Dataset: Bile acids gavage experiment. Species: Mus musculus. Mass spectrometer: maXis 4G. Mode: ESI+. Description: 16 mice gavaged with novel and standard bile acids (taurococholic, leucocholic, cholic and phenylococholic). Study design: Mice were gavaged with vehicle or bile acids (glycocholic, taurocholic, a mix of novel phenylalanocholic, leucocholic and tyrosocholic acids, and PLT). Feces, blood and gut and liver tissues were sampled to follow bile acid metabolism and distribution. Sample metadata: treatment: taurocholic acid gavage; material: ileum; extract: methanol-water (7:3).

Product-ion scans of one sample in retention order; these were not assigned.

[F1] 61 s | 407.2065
102.060 : 20,
110.075 : 98,
129.105 : 26,
130.088 : 33,
147.116 : 28,
150.065 : 15,
159.083 : 13,
173.126 : 19,
178.137 : 18,
187.068 : 26,
189.088 : 23,
195.080 : 14,
197.131 : 14,
215.141 : 14,
217.083 : 43,
223.155 : 100,
229.121 : 18,
251.149 : 49,
276.157 : 13,
288.116 : 13,
312.155 : 13,
352.201 : 14

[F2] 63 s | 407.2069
84.085 : 19,
86.104 : 14,
102.059 : 11,
110.075 : 100,
129.107 : 23,
130.088 : 24,
144.068 : 11,
147.115 : 15,
159.075 : 18,
167.088 : 11,
187.070 : 18,
201.126 : 14,
213.086 : 16,
215.140 : 12,
217.084 : 16,
223.154 : 88,
224.156 : 16,
226.110 : 20,
251.148 : 54,
284.118 : 11,
288.123 : 24,
290.156 : 13

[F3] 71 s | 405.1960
81.040 : 6,
84.053 : 6,
84.087 : 5,
86.104 : 9,
93.051 : 7,
95.067 : 5,
103.056 : 7,
110.076 : 21,
120.054 : 6,
120.085 : 100,
127.051 : 14,
134.099 : 8,
142.062 : 10,
149.062 : 7,
155.089 : 8,
159.079 : 10,
166.086 : 10,
173.132 : 16,
178.132 : 8,
179.151 : 6,
186.087 : 8,
217.085 : 6

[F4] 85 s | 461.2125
101.111 : 11,
102.060 : 10,
129.106 : 14,
130.053 : 11,
140.077 : 7,
147.078 : 7,
169.100 : 9,
173.093 : 10,
173.130 : 13,
175.110 : 8,
183.116 : 8,
185.089 : 10,
187.109 : 8,
187.142 : 9,
213.119 : 7,
216.103 : 9,
217.084 : 12,
226.113 : 8,
242.099 : 100,
243.114 : 8,
244.132 : 7,
254.156 : 9

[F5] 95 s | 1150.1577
116.076 : 2,
187.144 : 2,
209.203 : 2,
229.154 : 100,
230.155 : 14,
231.169 : 19,
232.162 : 3,
439.161 : 2,
569.209 : 2,
903.719 : 2

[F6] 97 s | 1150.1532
186.165 : 3,
229.154 : 100,
230.159 : 17,
231.171 : 35,
233.145 : 5,
590.311 : 3,
672.190 : 3

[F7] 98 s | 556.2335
110.075 : 100,
111.081 : 9,
116.075 : 6,
127.055 : 8,
138.065 : 8,
167.072 : 6,
167.092 : 11,
194.103 : 6,
195.089 : 38,
197.122 : 6,
212.094 : 7,
229.095 : 11,
232.110 : 6,
244.130 : 8,
272.158 : 7,
282.063 : 6,
292.102 : 7,
310.117 : 18,
425.133 : 19,
426.147 : 7,
443.148 : 13,
538.227 : 8

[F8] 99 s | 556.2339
93.050 : 8,
110.075 : 100,
111.078 : 7,
122.073 : 4,
132.106 : 4,
136.078 : 4,
157.098 : 4,
167.090 : 9,
179.137 : 4,
194.112 : 3,
195.090 : 43,
215.137 : 3,
227.105 : 4,
247.126 : 7,
292.111 : 4,
309.133 : 3,
310.116 : 5,
311.106 : 4,
425.148 : 4,
443.156 : 3,
539.232 : 4,
556.236 : 14

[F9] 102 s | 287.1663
84.049 : 9,
84.086 : 15,
86.100 : 11,
93.049 : 8,
97.036 : 16,
98.037 : 7,
110.077 : 8,
112.053 : 49,
129.105 : 11,
130.094 : 11,
132.106 : 16,
136.064 : 100,
143.121 : 7,
146.061 : 7,
147.114 : 11,
157.098 : 10,
159.092 : 9,
173.094 : 6,
175.123 : 21,
183.149 : 7,
210.140 : 7,
215.141 : 7

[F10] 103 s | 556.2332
93.049 : 3,
110.075 : 100,
111.078 : 6,
122.074 : 3,
129.107 : 2,
138.066 : 2,
166.060 : 3,
167.095 : 14,
173.056 : 5,
194.099 : 4,
195.089 : 37,
196.089 : 6,
203.061 : 2,
247.134 : 3,
288.081 : 2,
292.105 : 4,
310.113 : 10,
401.163 : 3,
425.140 : 10,
443.152 : 4,
444.149 : 3,
556.233 : 11

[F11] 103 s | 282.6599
84.084 : 10,
103.060 : 8,
110.074 : 12,
119.053 : 12,
120.082 : 100,
129.104 : 18,
130.091 : 26,
131.047 : 7,
136.079 : 38,
147.115 : 9,
156.077 : 8,
157.105 : 9,
165.103 : 11,
169.040 : 8,
175.118 : 8,
186.095 : 10,
188.069 : 8,
191.123 : 7,
235.146 : 10,
240.136 : 9,
258.138 : 14,
281.157 : 8

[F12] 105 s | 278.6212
83.068 : 9,
84.085 : 9,
95.088 : 8,
110.076 : 100,
122.069 : 14,
129.104 : 29,
130.100 : 11,
136.083 : 17,
143.104 : 8,
148.080 : 11,
154.097 : 8,
158.097 : 14,
167.093 : 16,
172.109 : 8,
176.075 : 8,
186.088 : 8,
194.098 : 10,
195.093 : 17,
196.072 : 10,
203.996 : 8,
217.076 : 12,
230.101 : 7

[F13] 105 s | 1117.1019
136.078 : 12,
137.069 : 4,
179.069 : 22,
180.080 : 2,
196.038 : 2,
196.063 : 3,
196.097 : 100,
197.100 : 20,
370.141 : 3,
495.184 : 2,
696.295 : 2,
922.009 : 8,
923.009 : 2

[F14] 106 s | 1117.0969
136.077 : 10,
138.066 : 4,
179.072 : 39,
180.076 : 4,
195.108 : 3,
196.099 : 100,
197.100 : 12,
342.212 : 3,
492.207 : 4,
516.292 : 3,
564.307 : 3,
573.148 : 3,
922.005 : 11

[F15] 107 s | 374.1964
84.086 : 16,
86.101 : 30,
102.060 : 19,
129.106 : 46,
130.089 : 44,
136.064 : 10,
145.063 : 24,
147.115 : 48,
185.166 : 68,
186.170 : 15,
187.074 : 31,
209.092 : 12,
213.159 : 18,
226.117 : 16,
227.066 : 14,
244.127 : 14,
245.079 : 13,
245.115 : 13,
246.105 : 12,
262.138 : 100,
274.104 : 25,
302.095 : 16

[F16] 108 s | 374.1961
84.086 : 12,
86.101 : 24,
102.060 : 32,
129.105 : 57,
130.088 : 43,
136.064 : 14,
145.063 : 41,
147.115 : 68,
159.077 : 14,
185.166 : 98,
187.073 : 27,
201.123 : 12,
209.093 : 12,
213.157 : 16,
226.119 : 25,
227.064 : 14,
244.131 : 22,
245.078 : 13,
245.112 : 13,
262.139 : 100,
263.143 : 12,
302.099 : 15

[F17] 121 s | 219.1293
80.056 : 7,
83.067 : 5,
84.050 : 5,
84.083 : 5,
86.104 : 5,
95.066 : 12,
100.082 : 6,
110.075 : 100,
111.075 : 11,
132.080 : 6,
137.108 : 5,
156.077 : 56,
157.082 : 8,
162.104 : 6,
166.058 : 5

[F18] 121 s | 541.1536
81.042 : 7,
110.073 : 18,
113.058 : 4,
115.055 : 5,
131.090 : 4,
136.063 : 100,
137.066 : 6,
159.075 : 5,
160.075 : 7,
187.070 : 5,
187.116 : 4,
199.110 : 6,
227.101 : 5,
244.132 : 5,
247.111 : 5,
292.131 : 4,
296.162 : 4,
323.112 : 4,
332.077 : 14,
375.195 : 4,
380.193 : 5,
524.244 : 6

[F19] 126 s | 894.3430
160.099 : 3,
168.064 : 4,
235.144 : 3,
292.084 : 3,
508.266 : 3,
517.144 : 3,
518.213 : 3,
629.254 : 3,
644.340 : 4,
679.256 : 3,
730.230 : 4,
859.322 : 3,
894.345 : 100

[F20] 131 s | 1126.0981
146.063 : 4,
188.071 : 75,
189.076 : 9,
205.097 : 100,
206.099 : 9,
409.183 : 1,
922.003 : 16,
923.010 : 3

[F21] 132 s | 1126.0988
146.064 : 3,
188.072 : 77,
189.074 : 7,
205.097 : 100,
206.100 : 14,
207.107 : 1,
409.183 : 1,
922.007 : 15,
923.020 : 3

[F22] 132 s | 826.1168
140.070 : 1,
144.083 : 1,
146.064 : 2,
159.093 : 3,
170.058 : 1,
188.071 : 56,
189.079 : 4,
205.097 : 24,
206.101 : 3,
245.079 : 1,
374.117 : 3,
622.027 : 100,
623.030 : 11,
624.044 : 2

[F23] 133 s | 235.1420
83.068 : 7,
84.053 : 7,
84.089 : 9,
86.100 : 16,
93.053 : 7,
95.063 : 15,
108.046 : 7,
110.075 : 100,
111.058 : 6,
111.076 : 11,
112.079 : 5,
119.068 : 6,
120.084 : 20,
152.087 : 12,
155.112 : 7,
156.078 : 61,
163.100 : 7,
166.063 : 6,
167.097 : 8,
172.072 : 6,
197.104 : 21,
208.076 : 6

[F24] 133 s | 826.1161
146.064 : 3,
188.072 : 64,
189.076 : 7,
205.097 : 30,
206.106 : 3,
246.141 : 1,
247.067 : 1,
361.104 : 1,
374.124 : 1,
375.118 : 1,
377.167 : 1,
403.138 : 1,
415.159 : 1,
457.247 : 1,
539.996 : 1,
576.678 : 1,
619.257 : 1,
620.287 : 1,
622.030 : 100,
623.032 : 16,
624.035 : 3,
688.268 : 1

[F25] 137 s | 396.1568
84.084 : 2,
110.076 : 6,
118.070 : 7,
119.070 : 2,
120.083 : 5,
129.106 : 3,
132.084 : 8,
136.075 : 5,
143.072 : 2,
144.084 : 10,
145.090 : 2,
146.062 : 32,
147.065 : 4,
157.087 : 3,
159.094 : 5,
170.063 : 3,
188.072 : 100,
189.072 : 9,
205.095 : 6,
206.103 : 3,
226.114 : 2,
317.114 : 3

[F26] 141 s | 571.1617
126.070 : 13,
129.106 : 11,
136.066 : 10,
146.059 : 6,
152.059 : 100,
153.058 : 7,
155.084 : 7,
159.082 : 4,
161.060 : 6,
181.101 : 4,
185.098 : 5,
188.074 : 7,
198.094 : 4,
199.106 : 6,
205.096 : 6,
208.102 : 4,
213.122 : 5,
215.142 : 4,
229.096 : 4,
270.138 : 4,
312.097 : 5,
396.702 : 4

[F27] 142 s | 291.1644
84.086 : 7,
86.105 : 15,
110.074 : 41,
122.074 : 6,
127.090 : 7,
129.104 : 29,
130.089 : 6,
131.084 : 9,
132.107 : 8,
135.033 : 15,
136.064 : 100,
137.066 : 10,
143.122 : 27,
147.115 : 9,
152.059 : 87,
153.041 : 21,
156.079 : 21,
175.120 : 7,
187.104 : 8,
230.146 : 6,
253.088 : 8,
272.169 : 7

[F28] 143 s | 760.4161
147.078 : 6,
152.062 : 5,
173.096 : 9,
201.093 : 11,
217.117 : 5,
219.096 : 5,
226.118 : 8,
227.125 : 5,
240.098 : 5,
244.133 : 6,
258.107 : 7,
327.158 : 6,
345.178 : 7,
371.220 : 7,
373.173 : 9,
384.115 : 6,
388.253 : 11,
390.202 : 11,
501.226 : 10,
517.296 : 7,
758.381 : 7,
760.418 : 100

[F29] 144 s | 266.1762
84.051 : 14,
84.086 : 49,
86.101 : 14,
93.051 : 13,
95.066 : 12,
110.075 : 64,
112.091 : 16,
120.083 : 21,
127.087 : 13,
129.105 : 100,
136.076 : 22,
138.132 : 11,
146.065 : 13,
155.077 : 11,
158.095 : 21,
170.063 : 16,
175.119 : 29,
183.150 : 22,
185.129 : 11,
197.097 : 10,
200.183 : 12,
211.146 : 16

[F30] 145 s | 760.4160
110.077 : 6,
129.109 : 11,
201.086 : 6,
226.120 : 11,
244.120 : 8,
252.077 : 10,
258.096 : 6,
260.193 : 8,
267.106 : 8,
301.153 : 6,
329.141 : 12,
370.242 : 7,
371.226 : 6,
373.173 : 12,
384.109 : 19,
385.115 : 8,
388.261 : 6,
460.198 : 8,
501.230 : 9,
517.299 : 7,
614.289 : 7,
760.419 : 100
